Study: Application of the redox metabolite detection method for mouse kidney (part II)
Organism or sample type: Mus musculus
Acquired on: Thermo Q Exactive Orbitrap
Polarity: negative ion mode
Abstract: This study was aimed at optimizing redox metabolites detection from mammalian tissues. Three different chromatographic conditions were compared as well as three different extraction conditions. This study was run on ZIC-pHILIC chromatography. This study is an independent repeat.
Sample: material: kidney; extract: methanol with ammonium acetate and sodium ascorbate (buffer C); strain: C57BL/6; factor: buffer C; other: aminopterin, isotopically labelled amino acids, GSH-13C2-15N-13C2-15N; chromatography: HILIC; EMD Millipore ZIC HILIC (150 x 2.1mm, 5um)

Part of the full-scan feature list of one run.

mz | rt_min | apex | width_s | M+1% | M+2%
203.054 | 8.44 | 1.0e5 | 12 | - | -
302.136 | 8.44 | 9.8e4 | 10 | - | -
112.040 | 8.44 | 8.9e4 | 21 | - | -
94.993 | 8.44 | 7.2e4 | 33 | - | -
350.103 | 8.44 | 7.2e4 | 8 | - | -
250.039 | 8.47 | 4.3e5 | 18 | - | -
319.031 | 8.47 | 3.0e5 | 34 | - | -
376.137 | 8.47 | 2.1e5 | 12 | 21 | -
162.041 | 8.47 | 1.6e5 | 39 | - | -
364.053 | 8.47 | 1.2e5 | 18 | - | -
290.088 | 8.47 | 1.1e5 | 12 | - | -
232.094 | 8.47 | 7.4e4 | 19 | - | -
387.226 | 8.47 | 7.3e4 | 12 | - | -
172.958 | 8.52 | 2.1e5 | 33 | - | -
264.018 | 8.52 | 1.3e5 | 39 | - | -
325.071 | 8.52 | 1.1e5 | 13 | - | -
249.025 | 8.52 | 9.1e4 | 24 | - | -
96.985 | 8.52 | 7.9e4 | 36 | - | -
144.030 | 8.52 | 7.6e4 | 22 | - | -
327.057 | 8.54 | 3.3e5 | 22 | - | -
284.125 | 8.54 | 2.7e5 | 20 | - | -
114.020 | 8.54 | 1.8e5 | 30 | - | -
127.999 | 8.54 | 1.6e5 | 36 | - | -
356.056 | 8.54 | 1.4e5 | 16 | 32 | -
122.968 | 8.54 | 1.3e5 | 25 | - | -
267.066 | 8.54 | 1.2e5 | 18 | - | -
198.954 | 8.54 | 9.0e4 | 13 | - | -
325.042 | 8.54 | 8.2e4 | 16 | - | -
141.031 | 8.54 | 7.2e4 | 16 | - | -
237.099 | 8.54 | 7.2e4 | 10 | - | -
316.081 | 8.57 | 1.2e5 | 24 | - | -
152.981 | 8.57 | 1.1e5 | 30 | - | -
198.089 | 8.57 | 8.8e4 | 16 | - | -
74.994 | 8.57 | 8.5e4 | 19 | - | -
156.943 | 8.57 | 7.7e4 | 22 | - | -
323.079 | 8.59 | 9.3e4 | 16 | - | -
176.056 | 8.59 | 9.1e4 | 22 | - | -
216.036 | 8.59 | 9.0e4 | 16 | - | -
368.158 | 8.59 | 8.3e4 | 13 | - | -
346.561 | 8.59 | 8.1e4 | 9 | - | -
277.057 | 8.59 | 7.2e4 | 20 | - | -
217.030 | 8.62 | 3.6e5 | 15 | - | -
90.971 | 8.62 | 3.4e5 | 111 | - | -
347.026 | 8.62 | 3.0e5 | 18 | - | -
125.900 | 8.62 | 1.2e5 | 10 | - | -
205.160 | 8.62 | 1.1e5 | 40 | - | -
141.980 | 8.62 | 1.1e5 | 15 | - | -
231.062 | 8.64 | 1.1e5 | 15 | - | -
99.009 | 8.64 | 7.0e5 | 64 | - | -
143.035 | 8.64 | 3.9e5 | 24 | - | -
401.058 | 8.64 | 3.1e5 | 18 | - | -
203.104 | 8.64 | 2.8e5 | 16 | - | -
148.033 | 8.64 | 2.4e5 | 41 | - | -
353.073 | 8.64 | 2.3e5 | 15 | 4 | -
146.046 | 8.64 | 2.2e5 | 16 | - | -
219.572 | 8.64 | 1.8e5 | 10 | - | -
116.960 | 8.64 | 1.4e5 | 43 | - | -
236.005 | 8.64 | 1.4e5 | 16 | - | -
291.084 | 8.64 | 1.3e5 | 37 | - | -
213.002 | 8.64 | 9.0e4 | 25 | - | -
210.034 | 8.64 | 7.2e4 | 19 | - | -
189.088 | 8.67 | 3.8e5 | 16 | - | -
218.031 | 8.67 | 2.4e5 | 44 | - | -
292.068 | 8.67 | 2.2e5 | 16 | 15 | -
311.062 | 8.67 | 1.9e5 | 16 | - | -
380.048 | 8.67 | 1.5e5 | 9 | - | -
153.017 | 8.67 | 1.2e5 | 16 | - | -
145.051 | 8.67 | 9.8e4 | 33 | - | -
217.083 | 8.67 | 8.8e4 | 10 | - | -
118.015 | 8.67 | 8.6e4 | 27 | - | -
367.106 | 8.69 | 2.9e5 | 13 | - | -
375.079 | 8.69 | 8.7e4 | 13 | - | -
298.115 | 8.69 | 4.0e5 | 12 | 13 | 25
310.078 | 8.69 | 3.2e5 | 13 | 13 | -
176.044 | 8.69 | 1.9e5 | 12 | - | -
141.017 | 8.69 | 1.8e5 | 21 | - | -
191.067 | 8.69 | 1.5e5 | 18 | - | -
172.025 | 8.69 | 1.4e5 | 50 | - | -
352.094 | 8.69 | 1.4e5 | 9 | - | -
74.025 | 8.69 | 1.1e5 | 16 | - | -
125.024 | 8.69 | 9.9e4 | 18 | - | -
299.025 | 8.69 | 9.8e4 | 12 | - | -
98.025 | 8.69 | 9.6e4 | 16 | - | -
203.020 | 8.69 | 9.2e4 | 12 | - | -
159.066 | 8.69 | 8.6e4 | 21 | - | -
105.936 | 8.69 | 8.6e4 | 19 | - | -
411.062 | 8.69 | 7.9e4 | 7 | - | -
177.041 | 8.69 | 7.5e4 | 9 | - | -
398.058 | 8.69 | 7.3e4 | 23 | - | -
387.079 | 8.71 | 4.1e5 | 12 | - | -
359.120 | 8.71 | 8.4e4 | 13 | - | -
357.068 | 8.72 | 6.6e5 | 13 | 17 | 5
353.090 | 8.72 | 5.3e5 | 10 | 14 | -
343.042 | 8.72 | 4.4e5 | 14 | 17 | -
318.131 | 8.72 | 4.2e5 | 12 | - | -
333.047 | 8.72 | 2.6e5 | 12 | 15 | -
283.030 | 8.72 | 1.8e5 | 17 | - | -
269.014 | 8.72 | 1.5e5 | 11 | - | -
234.062 | 8.72 | 1.4e5 | 16 | - | -
346.090 | 8.72 | 1.4e5 | 10 | - | -
686.103 | 8.72 | 1.2e5 | 10 | 37 | -
187.022 | 8.72 | 1.2e5 | 13 | - | -
123.061 | 8.72 | 9.8e4 | 10 | - | -
188.020 | 8.72 | 8.4e4 | 21 | - | -
381.032 | 8.72 | 8.3e4 | 13 | - | -
271.057 | 8.72 | 8.1e4 | 6 | - | -
135.045 | 8.72 | 7.7e4 | 19 | - | -
366.109 | 8.72 | 7.6e4 | 10 | - | -
385.052 | 8.72 | 7.5e4 | 12 | - | -
166.023 | 8.72 | 7.3e4 | 22 | - | -
461.131 | 8.72 | 7.2e4 | 10 | - | -
193.072 | 8.74 | 2.4e5 | 21 | - | -
93.035 | 8.74 | 1.8e5 | 44 | - | -
332.057 | 8.74 | 1.7e5 | 13 | - | -
334.126 | 8.74 | 1.5e5 | 9 | - | -
294.083 | 8.74 | 1.3e5 | 12 | - | -
435.079 | 8.74 | 1.2e5 | 16 | 27 | -
250.145 | 8.74 | 9.9e4 | 4 | - | -
406.737 | 8.74 | 9.6e4 | 12 | - | -
310.724 | 8.74 | 8.8e4 | 9 | - | -
168.054 | 8.74 | 8.1e4 | 12 | - | -
219.071 | 8.76 | 6.0e5 | 15 | - | -
379.069 | 8.76 | 5.0e5 | 12 | 14 | -
384.051 | 8.76 | 2.7e5 | 14 | - | -
486.056 | 8.76 | 2.7e5 | 10 | 17 | -
321.047 | 8.76 | 1.8e5 | 25 | 19 | -
167.045 | 8.76 | 1.5e5 | 15 | - | -
610.611 | 8.76 | 1.4e5 | 13 | - | -
245.012 | 8.76 | 1.3e5 | 9 | - | -
378.073 | 8.76 | 1.3e5 | 12 | - | -
128.997 | 8.76 | 1.2e5 | 42 | - | -
292.013 | 8.76 | 1.0e5 | 25 | - | -
361.101 | 8.76 | 1.0e5 | 10 | - | -
339.074 | 8.76 | 9.5e4 | 10 | - | -
265.056 | 8.76 | 9.0e4 | 12 | - | -
119.050 | 8.76 | 7.8e4 | 15 | - | -
224.083 | 8.76 | 7.7e4 | 4 | - | -
307.114 | 8.76 | 7.5e4 | 6 | - | -
331.555 | 8.79 | 7.2e5 | 13 | 6 | -
363.074 | 8.79 | 5.4e5 | 7 | 13 | -
227.993 | 8.79 | 4.1e5 | 15 | - | -
365.052 | 8.79 | 3.6e5 | 13 | 26 | -
163.074 | 8.79 | 2.7e5 | 13 | - | -
193.024 | 8.79 | 2.2e5 | 16 | - | -
152.044 | 8.79 | 2.1e5 | 9 | - | -
263.071 | 8.79 | 1.2e5 | 6 | - | -
163.062 | 8.79 | 1.2e5 | 44 | - | -
440.051 | 8.79 | 1.0e5 | 10 | - | -
369.085 | 8.79 | 1.0e5 | 10 | - | -
319.048 | 8.79 | 9.4e4 | 6 | - | -
110.025 | 8.79 | 8.8e4 | 37 | - | -
302.052 | 8.79 | 8.0e4 | 16 | - | -
175.016 | 8.81 | 6.6e5 | 6 | - | -
349.059 | 8.81 | 6.3e5 | 8 | 12 | -
88.988 | 8.81 | 1.8e5 | 40 | - | -
362.078 | 8.81 | 1.6e5 | 4 | - | -
130.999 | 8.81 | 1.4e5 | 15 | - | -
185.155 | 8.81 | 1.0e5 | 27 | - | -
366.040 | 8.81 | 9.3e4 | 7 | - | -
304.079 | 8.81 | 8.8e4 | 7 | - | -
241.145 | 8.81 | 8.6e4 | 4 | - | -
311.038 | 8.81 | 8.1e4 | 4 | - | -
428.095 | 8.81 | 7.7e4 | 10 | - | -
279.029 | 8.81 | 7.6e4 | 10 | - | -
389.035 | 8.81 | 7.3e4 | 7 | - | -
161.046 | 8.84 | 6.7e5 | 22 | - | -
168.082 | 8.84 | 2.9e5 | 170 | - | -
78.958 | 8.84 | 2.8e5 | 7 | - | -
229.988 | 8.84 | 2.2e5 | 6 | - | -
249.150 | 8.84 | 2.1e5 | 7 | - | -
319.079 | 8.84 | 1.3e5 | 26 | - | -
144.111 | 8.84 | 1.3e5 | 36 | - | -
393.535 | 8.84 | 1.2e5 | 4 | - | -
374.054 | 8.84 | 9.1e4 | 3 | - | -
347.043 | 8.84 | 8.3e4 | 6 | - | -
276.018 | 8.84 | 8.0e4 | 7 | - | -
340.078 | 8.84 | 7.8e4 | 15 | - | -
357.142 | 8.86 | 9.1e4 | 10 | - | -
192.988 | 8.86 | 6.5e5 | 13 | - | -
165.019 | 8.86 | 6.5e5 | 176 | - | -
234.008 | 8.86 | 3.9e5 | 19 | - | -
261.150 | 8.86 | 2.2e5 | 46 | - | -
328.078 | 8.86 | 2.2e5 | 13 | - | -
72.993 | 8.86 | 1.9e5 | 24 | - | -
265.148 | 8.86 | 1.3e5 | 4 | - | -
235.011 | 8.86 | 1.1e5 | 4 | - | -
466.134 | 8.86 | 1.1e5 | 4 | - | -
84.009 | 8.89 | 4.9e5 | 114 | - | -
386.123 | 8.89 | 3.8e5 | 4 | - | -
411.166 | 8.89 | 3.5e5 | 11 | - | -
310.126 | 8.89 | 3.4e5 | 13 | - | -
381.543 | 8.89 | 2.9e5 | 10 | - | -
169.008 | 8.89 | 2.6e5 | 6 | - | -
511.101 | 8.89 | 2.2e5 | 10 | - | -
318.112 | 8.89 | 2.0e5 | 14 | - | -
340.061 | 8.89 | 1.5e5 | 9 | - | -
356.112 | 8.89 | 1.3e5 | 6 | - | -
227.052 | 8.89 | 1.3e5 | 4 | - | -
389.014 | 8.89 | 1.2e5 | 4 | - | -
257.114 | 8.89 | 1.2e5 | 4 | - | -
